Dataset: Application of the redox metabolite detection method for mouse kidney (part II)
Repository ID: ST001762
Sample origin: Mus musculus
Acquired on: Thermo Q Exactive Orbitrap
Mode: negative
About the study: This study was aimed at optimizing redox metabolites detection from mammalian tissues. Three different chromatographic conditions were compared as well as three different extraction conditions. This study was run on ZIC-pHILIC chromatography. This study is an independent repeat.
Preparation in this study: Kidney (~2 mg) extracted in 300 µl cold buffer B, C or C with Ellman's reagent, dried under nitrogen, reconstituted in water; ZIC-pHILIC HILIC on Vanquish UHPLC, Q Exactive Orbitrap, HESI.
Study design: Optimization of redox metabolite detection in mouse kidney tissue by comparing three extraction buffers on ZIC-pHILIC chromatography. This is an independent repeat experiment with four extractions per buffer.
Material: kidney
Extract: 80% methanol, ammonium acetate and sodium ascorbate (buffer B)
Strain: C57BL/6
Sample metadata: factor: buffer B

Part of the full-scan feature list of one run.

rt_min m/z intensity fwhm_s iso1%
12.77 135.945 9.5e4 152 -
12.77 616.978 9.4e4 14 15
12.77 644.975 9.2e4 15 27
12.77 161.093 8.6e4 31 -
12.77 638.962 7.6e4 14 17
12.81 240.871 1.5e5 22 -
12.81 238.870 1.2e5 20 -
12.81 386.034 1.1e5 11 16
12.81 323.029 1.1e5 12 14
12.81 237.871 9.8e4 23 -
12.81 249.145 8.0e4 13 -
12.81 208.935 6.7e4 70 -
12.84 78.959 1.4e5 22 -
12.84 234.872 9.1e4 17 -
12.92 116.929 6.8e5 11 -
12.92 89.024 2.9e5 87 -
12.95 96.970 6.8e5 9 -
12.95 131.083 2.3e5 17 -
12.95 231.992 2.1e5 25 -
12.99 224.916 1.8e5 120 -
13.10 122.968 4.1e5 39 -
13.10 173.958 2.9e5 81 -
13.10 192.920 1.0e5 125 -
13.10 325.185 8.1e4 113 -
13.13 174.955 1.9e5 81 -
13.13 345.215 1.0e5 17 19
13.17 264.908 8.1e4 74 -
13.24 94.993 1.9e5 92 -
13.35 320.896 8.0e4 66 -
13.46 154.947 4.2e5 85 -
13.46 232.925 3.4e5 76 -
13.46 159.114 1.1e5 22 -
13.46 194.940 6.7e4 113 -
13.50 313.931 8.2e4 76 25
13.53 180.958 7.1e4 42 -
13.61 94.993 1.9e5 17 -
13.64 323.146 5.9e5 20 -
13.64 140.978 2.3e5 109 -
13.68 96.970 5.5e5 41 -
13.68 345.128 1.2e5 20 11
13.68 485.199 7.5e4 12 23
13.68 292.891 6.6e4 56 -
13.72 96.977 1.9e5 98 -
13.72 324.150 9.9e4 14 13
13.72 310.902 9.4e4 12 -
13.75 143.108 5.9e5 13 -
13.82 220.936 8.0e4 48 -
13.86 143.108 6.1e5 11 -
13.90 258.921 1.3e5 160 -
13.97 237.125 1.8e5 228 -
14.01 78.959 8.2e4 80 -
14.01 276.932 7.9e4 74 -
14.03 89.024 3.0e5 19 -
14.06 319.064 1.3e5 15 -
14.08 313.186 2.0e5 16 14
14.08 294.179 7.3e4 70 -
14.11 285.038 7.4e4 17 -
14.13 117.929 5.9e5 6 -
14.13 198.954 1.5e5 325 -
14.13 146.102 1.2e5 23 -
14.16 291.055 7.1e4 19 -
14.21 185.091 1.6e5 24 -
14.21 219.066 9.7e4 21 -
14.21 351.010 8.1e4 17 -
14.23 122.968 5.1e5 76 -
14.23 156.943 4.8e5 152 -
14.23 94.993 2.8e5 21 -
14.23 391.003 7.4e4 20 -
14.26 306.167 7.2e4 15 -
14.26 310.878 7.1e4 5 -
14.31 84.009 6.3e5 4 -
14.33 298.914 1.1e5 75 -
14.36 115.076 4.4e5 121 -
14.36 138.911 1.5e5 124 -
14.41 196.910 1.3e5 138 -
14.41 334.896 7.5e4 19 -
14.41 238.889 7.2e4 9 -
14.43 84.009 6.0e5 6 -
14.43 178.903 1.4e5 129 -
14.43 156.921 1.0e5 115 -
14.48 216.854 7.1e4 28 -
14.50 99.926 8.6e4 48 -
14.50 354.879 6.9e4 21 -
14.53 114.934 5.6e5 30 -
14.53 192.911 4.6e5 198 -
14.53 118.927 3.3e5 76 -
14.53 316.890 2.0e5 66 -
14.53 143.916 1.9e5 61 -
14.53 290.894 1.0e5 24 26
14.53 234.872 9.1e4 60 -
14.53 134.895 7.0e4 72 -
14.55 143.071 1.0e5 105 -
14.55 239.871 8.0e4 8 -
14.58 94.993 3.3e5 18 -
14.60 143.108 6.4e5 4 -
14.60 273.883 3.3e5 114 -
14.60 89.024 3.1e5 88 -
14.68 196.903 3.6e5 159 -
14.68 301.051 1.7e5 24 -
14.68 293.063 8.9e4 16 -
